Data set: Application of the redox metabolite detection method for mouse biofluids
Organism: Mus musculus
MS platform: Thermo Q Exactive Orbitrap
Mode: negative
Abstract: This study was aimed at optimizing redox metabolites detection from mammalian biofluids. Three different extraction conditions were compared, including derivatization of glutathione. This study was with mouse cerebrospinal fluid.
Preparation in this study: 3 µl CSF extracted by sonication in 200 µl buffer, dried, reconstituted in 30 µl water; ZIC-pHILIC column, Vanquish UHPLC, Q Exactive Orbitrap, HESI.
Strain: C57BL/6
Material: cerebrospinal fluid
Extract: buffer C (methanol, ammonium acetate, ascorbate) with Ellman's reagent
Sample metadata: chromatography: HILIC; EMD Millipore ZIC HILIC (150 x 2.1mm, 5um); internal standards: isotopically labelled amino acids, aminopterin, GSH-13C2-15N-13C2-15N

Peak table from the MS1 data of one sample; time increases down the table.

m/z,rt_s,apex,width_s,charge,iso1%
350.975,733,1.2e5,3,-,-
288.917,733,1.2e5,20,-,-
107.991,733,1.1e5,26,-,-
275.013,733,1.1e5,3,-,-
367.052,733,1.1e5,3,-,-
124.994,733,1.0e5,22,-,-
135.986,733,1.0e5,22,-,-
410.960,733,8.7e4,4,-,-
362.994,733,8.6e4,3,-,-
74.994,733,7.7e4,214,-,-
89.024,736,3.3e5,61,-,-
383.986,738,2.9e5,17,1,21
129.019,740,7.4e5,50,-,-
173.009,740,5.0e5,20,1,7
257.982,749,6.1e5,3,1,13
426.937,749,2.1e5,4,-,-
570.998,749,1.7e5,3,-,-
260.993,749,1.6e5,3,-,-
351.058,749,1.3e5,6,-,-
416.947,749,1.1e5,5,-,-
350.976,749,8.6e4,3,-,-
364.991,749,7.9e4,4,-,-
229.986,749,7.3e4,3,-,-
332.063,749,6.9e4,4,-,-
276.987,749,6.8e4,4,-,-
295.885,753,7.6e4,14,-,-
426.938,754,3.7e5,4,1,16
364.992,754,1.1e5,4,-,-
416.948,754,1.1e5,5,1,19
362.994,754,9.0e4,6,-,-
135.971,755,7.5e5,37,-,-
115.004,755,6.5e5,9,-,-
570.999,755,4.6e5,3,-,-
260.993,755,2.7e5,3,-,-
138.986,755,2.4e5,9,-,-
116.983,755,2.4e5,20,-,-
351.058,755,2.0e5,4,-,-
276.988,755,1.7e5,3,-,-
321.986,755,1.5e5,3,-,-
229.987,755,1.2e5,3,-,-
350.976,755,1.1e5,4,-,-
332.063,755,9.8e4,5,-,-
275.013,755,9.6e4,4,-,-
392.048,755,9.6e4,9,1,21
278.999,755,9.4e4,5,-,-
410.960,755,7.4e4,5,-,-
185.969,755,6.3e4,26,-,-
91.022,757,8.1e5,11,-,-
216.015,760,6.6e5,24,-,-
125.024,760,1.2e5,28,-,-
426.938,762,1.8e5,6,-,-
172.025,762,1.7e5,24,-,-
297.883,762,6.0e4,20,-,-
257.981,763,7.1e5,4,1,16
259.985,763,2.3e5,4,-,-
570.998,763,2.0e5,4,-,-
260.993,763,1.9e5,4,-,-
321.985,763,9.3e4,4,-,-
276.987,763,8.9e4,4,-,-
416.947,763,8.5e4,6,-,-
350.976,763,7.1e4,4,-,-
259.984,768,1.6e5,4,-,-
351.057,768,8.8e4,4,-,-
276.987,768,8.0e4,4,-,-
229.959,770,2.3e5,27,-,-
570.998,770,1.4e5,3,-,-
228.933,773,1.6e5,268,-,-
154.947,773,1.5e5,50,-,-
189.004,775,7.0e5,20,1,6
115.077,775,3.5e5,42,-,-
187.966,775,3.5e5,20,1,8
347.026,775,1.4e5,19,1,21
257.981,777,4.7e5,5,-,-
426.937,777,2.2e5,5,-,-
259.984,777,1.5e5,5,-,-
260.993,777,1.1e5,5,-,-
332.063,777,9.7e4,4,-,-
367.052,777,6.5e4,5,-,-
135.030,779,3.0e5,63,-,-
91.022,782,8.9e5,31,-,-
257.982,782,6.1e5,3,1,10
351.058,782,2.2e5,3,-,-
143.976,782,1.5e5,22,-,-
332.063,782,1.1e5,3,-,-
362.994,782,7.4e4,3,-,-
278.999,782,6.9e4,2,-,-
275.013,782,6.9e4,4,-,-
426.938,783,2.5e5,3,-,-
570.999,783,2.5e5,3,-,-
260.993,783,1.5e5,4,-,-
416.948,783,9.1e4,4,-,-
276.987,783,8.8e4,4,-,-
364.992,783,8.7e4,4,-,-
321.985,783,7.3e4,7,-,-
246.931,786,8.1e4,266,-,-
306.986,788,7.3e5,3,-,-
257.982,788,2.7e5,4,-,-
259.984,788,8.7e4,4,-,-
332.063,788,7.4e4,4,-,-
258.921,789,6.0e4,108,-,-
169.992,792,9.1e5,9,-,-
152.989,792,5.6e5,9,-,-
138.986,792,5.2e5,9,-,-
260.993,792,4.8e5,3,-,-
229.987,792,3.2e5,7,-,-
426.938,792,3.1e5,6,1,20
276.988,792,2.9e5,3,-,-
110.991,792,2.5e5,9,-,-
350.976,792,2.0e5,4,-,-
138.020,792,2.0e5,123,-,-
277.996,792,1.8e5,7,1,20
364.992,792,1.0e5,7,-,-
398.956,792,7.0e4,7,-,-
106.996,792,6.0e4,7,-,-
416.948,794,1.5e5,5,1,34
503.982,794,8.4e4,32,1,38
570.999,794,5.9e4,5,-,-
135.971,797,5.8e5,20,-,-
96.978,797,9.5e4,9,-,-
173.958,797,6.0e4,242,-,-
90.971,799,2.5e5,110,-,-
91.022,801,8.7e5,15,-,-
94.993,801,7.9e4,66,-,-
140.966,801,6.9e4,301,-,-
328.880,803,7.1e4,95,-,-
96.978,806,7.1e4,20,-,-
156.943,808,2.0e5,170,-,-
306.986,811,6.9e5,6,1,12
426.938,811,1.2e5,6,1,19
570.999,811,1.1e5,9,-,-
351.058,811,1.1e5,4,-,-
332.063,811,7.6e4,6,-,-
260.993,811,7.3e4,6,-,-
306.986,817,9.5e5,4,1,12
257.982,817,4.1e5,4,-,-
259.985,817,1.0e5,4,-,-
351.058,817,6.2e4,4,-,-
350.976,817,6.0e4,4,-,-
129.019,819,3.8e5,64,-,-
562.972,819,7.9e4,26,-,-
306.986,821,1.0e6,4,1,13
257.982,821,4.2e5,4,1,12
351.057,821,1.2e5,4,-,-
257.982,825,8.4e5,3,1,11
115.076,825,3.2e5,18,-,-
260.993,825,1.9e5,3,-,-
80.965,825,1.7e5,63,-,-
138.986,825,1.2e5,15,-,-
155.000,825,1.0e5,18,-,-
321.985,825,1.0e5,3,-,-
180.959,825,9.9e4,243,-,-
276.987,825,9.9e4,3,-,-
155.993,825,9.1e4,18,-,-
229.987,825,8.2e4,5,-,-
350.976,825,8.1e4,3,-,-
426.938,826,1.8e5,6,-,-
570.999,826,1.6e5,4,-,-
416.948,826,1.1e5,8,-,-
364.992,826,8.8e4,6,-,-
135.971,827,6.7e5,65,-,-
213.982,827,2.9e5,39,-,-
442.932,827,1.0e5,20,1,17
135.030,830,3.1e5,11,-,-
396.971,830,1.6e5,7,-,-
198.955,830,8.4e4,351,-,-
96.977,830,8.0e4,7,-,-
257.981,833,7.8e5,4,1,14
259.984,833,3.1e5,4,-,-
260.992,833,2.1e5,4,-,-
570.998,833,1.8e5,7,-,-
321.985,833,1.3e5,4,-,-
276.987,833,1.2e5,6,-,-
347.026,833,1.1e5,21,1,16
350.976,833,7.8e4,4,-,-
172.958,834,5.7e5,172,-,-
232.925,834,1.0e5,108,-,-
115.076,836,3.0e5,10,1,9
154.948,836,2.0e5,79,-,-
166.054,836,7.6e4,155,-,-
394.987,840,1.1e5,11,-,-
395.000,840,6.6e4,5,-,-
138.986,842,9.7e4,11,-,-
96.977,842,7.7e4,11,-,-
91.022,844,8.6e5,6,-,-
89.024,844,3.1e5,57,-,-
790.942,844,1.8e5,9,1,41
152.989,844,1.6e5,13,-,-
73.030,844,7.8e4,328,-,-
570.998,845,1.9e5,9,1,25
351.058,845,9.5e4,11,1,16
257.981,846,8.1e5,9,1,11
259.984,846,2.7e5,9,-,-
260.993,846,2.2e5,9,-,-
276.987,846,1.2e5,9,-,-
321.985,846,1.1e5,5,-,-
416.947,846,1.0e5,14,1,22
364.991,846,9.9e4,9,-,-
350.976,846,6.8e4,10,-,-
229.986,846,6.0e4,12,-,-
145.098,847,2.7e5,22,1,6
188.940,847,1.4e5,201,-,-
153.113,848,8.3e4,22,-,-
127.004,850,7.8e4,155,-,-
100.986,851,1.9e5,75,-,-
396.970,853,7.8e4,11,-,-
394.987,854,6.4e4,5,-,-
570.998,855,8.1e4,3,-,-
135.030,856,3.2e5,25,-,-
111.009,857,1.9e5,18,-,-
122.968,859,1.2e5,198,-,-
170.010,859,1.1e5,105,-,-
237.126,859,9.2e4,307,-,-
123.902,859,6.0e4,109,-,-
229.977,860,1.6e5,34,1,12
257.982,860,6.4e5,3,1,12
115.004,860,3.1e5,21,-,-
426.938,860,2.1e5,4,-,-
308.981,860,1.2e5,3,-,-
332.063,860,1.1e5,3,-,-
177.029,860,1.1e5,6,-,-
570.998,860,1.0e5,3,-,-
84.009,860,9.6e4,328,-,-
276.987,860,8.3e4,3,-,-
158.127,860,7.1e4,354,-,-
185.987,860,6.5e4,35,-,-
321.985,860,6.5e4,4,-,-
351.058,860,6.4e4,4,-,-
229.986,860,6.1e4,3,-,-
140.978,862,1.1e5,178,-,-
135.030,863,2.9e5,8,-,-
162.960,866,1.2e5,142,-,-
204.914,866,6.2e4,268,-,-
214.000,868,6.6e5,116,-,-
121.029,868,2.6e5,6,-,-
381.971,874,4.4e5,30,-,-
129.020,874,3.1e5,38,-,-
95.981,874,1.1e5,53,-,-
74.994,874,6.7e4,125,-,-
128.036,875,1.9e5,32,-,-
94.993,875,1.4e5,92,-,-
115.077,877,3.2e5,30,-,-
135.030,877,2.9e5,38,-,-
89.025,877,2.9e5,23,-,-
121.030,877,2.7e5,9,-,-
185.155,877,6.3e4,336,-,-
382.975,880,6.9e4,24,-,-
135.971,881,5.6e5,21,-,-
444.949,881,8.1e4,24,-,-
172.971,881,5.9e4,107,-,-
432.943,883,6.4e4,24,1,21
411.964,883,8.1e5,23,-,-
110.025,883,2.1e5,36,-,-
173.105,883,1.8e5,26,-,-
379.992,883,6.4e4,20,1,13
167.976,884,5.9e4,21,-,-
413.959,886,5.8e4,23,-,-
183.113,887,2.3e5,24,-,-
426.956,887,9.9e4,18,-,-
260.993,889,6.0e4,3,-,-
306.986,889,6.7e5,3,1,11
378.989,889,5.0e5,21,-,-
412.955,889,4.2e5,24,-,-
257.982,889,2.4e5,3,-,-
426.938,889,1.3e5,3,-,-
332.063,889,1.3e5,3,-,-
364.992,889,8.6e4,3,-,-
259.985,889,8.0e4,3,-,-
91.022,890,8.1e5,15,-,-
154.948,890,1.6e5,29,-,-
93.035,890,1.4e5,23,-,-
166.055,890,7.3e4,17,-,-
143.108,895,5.3e5,23,-,-
89.025,895,2.5e5,6,-,-
121.030,895,2.5e5,18,-,-
156.944,895,1.8e5,17,-,-
100.986,895,1.8e5,11,-,-
80.965,895,1.6e5,33,-,-
168.082,895,1.2e5,45,-,-
111.009,898,1.9e5,45,-,-
306.986,901,9.1e5,3,1,16
257.982,901,3.9e5,3,1,14
115.004,901,3.4e5,6,-,-
332.063,901,2.6e5,3,-,-
89.025,901,2.5e5,6,-,-
76.970,901,1.7e5,11,-,-
426.938,901,1.5e5,3,1,18
389.477,901,1.4e5,26,2,35
364.992,901,1.4e5,3,1,29
260.993,901,1.1e5,3,-,-
779.965,901,7.5e4,30,1,41
138.986,901,6.8e4,6,-,-
121.030,902,2.4e5,9,-,-
94.993,904,1.3e5,9,-,-
394.946,904,5.9e4,4,-,-
91.022,908,7.6e5,12,-,-
128.036,908,1.6e5,8,-,-
93.035,908,1.0e5,11,-,-
172.971,908,6.0e4,12,-,-
153.997,910,4.8e5,9,-,-
135.030,910,2.7e5,6,-,-
76.970,910,1.6e5,8,-,-
138.020,910,1.2e5,9,-,-
332.063,910,8.8e4,3,-,-
154.015,911,2.2e5,9,-,-
135.972,913,5.4e5,9,-,-
129.020,913,2.7e5,9,-,-
147.031,913,2.3e5,12,1,7
206.951,913,9.8e4,266,-,-
166.055,913,6.2e4,14,-,-
154.948,915,1.7e5,54,-,-
91.023,916,7.4e5,5,1,3
157.126,916,4.7e5,6,-,-
115.077,916,3.0e5,6,-,-
128.037,916,2.0e5,5,-,-
156.944,916,1.9e5,17,-,-
76.971,916,1.7e5,11,-,-
105.020,916,1.3e5,5,-,-
162.961,916,1.3e5,11,-,-
87.046,916,1.2e5,12,-,-
141.003,916,9.6e4,24,-,-
153.998,918,3.6e5,15,-,-
100.987,918,1.7e5,11,-,-
157.125,919,5.0e5,9,-,-
90.972,919,2.0e5,12,-,-
80.966,919,1.4e5,47,-,-
241.219,919,7.1e4,76,-,-
198.006,921,7.6e5,83,-,-
172.959,921,5.2e5,47,-,-
129.021,921,2.7e5,11,-,-
96.978,921,7.5e4,11,-,-
91.023,922,7.3e5,11,-,-
135.031,925,2.7e5,9,-,-
94.994,927,1.5e5,9,-,-
93.035,927,1.1e5,24,-,-
140.979,928,1.0e5,98,-,-
166.055,928,6.8e4,27,-,-
122.968,930,1.2e5,54,-,-
262.909,931,7.9e4,327,-,-
153.997,933,6.7e5,15,-,-
306.986,933,5.7e5,3,1,13
257.982,933,2.7e5,3,-,-
154.016,933,2.4e5,32,-,-
115.004,933,2.1e5,17,-,-
332.064,933,1.6e5,3,-,-
188.941,933,1.3e5,84,-,-
426.939,933,9.5e4,3,-,-
259.985,933,7.4e4,3,-,-
364.992,933,7.2e4,3,1,34
135.972,934,5.5e5,26,-,-
100.986,934,1.6e5,17,-,-
363.978,934,1.4e5,19,1,16
91.022,937,7.3e5,9,-,-
110.025,937,1.9e5,17,-,-
95.981,937,1.0e5,21,-,-
89.025,939,2.6e5,21,-,-
111.009,940,1.7e5,23,-,-
94.993,940,1.7e5,14,-,-
165.020,942,1.9e5,27,-,-
129.093,942,1.2e5,39,-,-
115.077,943,3.0e5,15,-,-
101.061,943,1.3e5,24,-,-
96.978,943,6.6e4,17,-,-
91.023,945,7.4e5,5,-,-
135.031,945,2.7e5,23,-,-
171.104,945,8.7e4,155,-,-
306.988,946,5.9e5,3,1,12
176.029,946,4.8e5,6,1,21
257.984,946,2.3e5,3,1,10
332.065,946,2.1e5,3,-,-
156.944,946,2.0e5,42,-,-
76.971,946,1.7e5,23,-,-
87.009,946,1.2e5,42,-,-
426.941,946,1.1e5,3,1,17
364.994,946,8.7e4,3,1,23
94.994,948,2.0e5,11,-,-
168.083,948,1.2e5,47,-,-
99.009,948,1.2e5,42,-,-
143.109,949,4.8e5,26,-,-
135.972,954,5.8e5,15,-,-
115.078,954,3.1e5,11,-,-
135.031,954,2.8e5,8,1,5
129.021,954,2.6e5,11,-,-
165.042,954,2.4e5,18,-,-
154.016,954,2.1e5,15,-,-
171.141,954,2.0e5,15,-,-
110.026,954,2.0e5,15,-,-
117.020,954,1.8e5,44,-,-
138.021,954,1.3e5,42,-,-
129.093,954,1.3e5,15,-,-
332.066,955,7.2e4,3,-,-
90.972,955,2.2e5,17,-,-
111.010,955,1.6e5,11,-,-
105.020,955,1.3e5,9,-,-
101.025,955,1.1e5,42,-,-
115.041,955,9.3e4,54,-,-
88.005,955,9.1e4,32,-,-
165.021,957,1.9e5,15,-,-
222.916,957,1.7e5,334,-,-
143.109,958,5.1e5,5,-,-
394.992,961,1.2e5,5,-,-
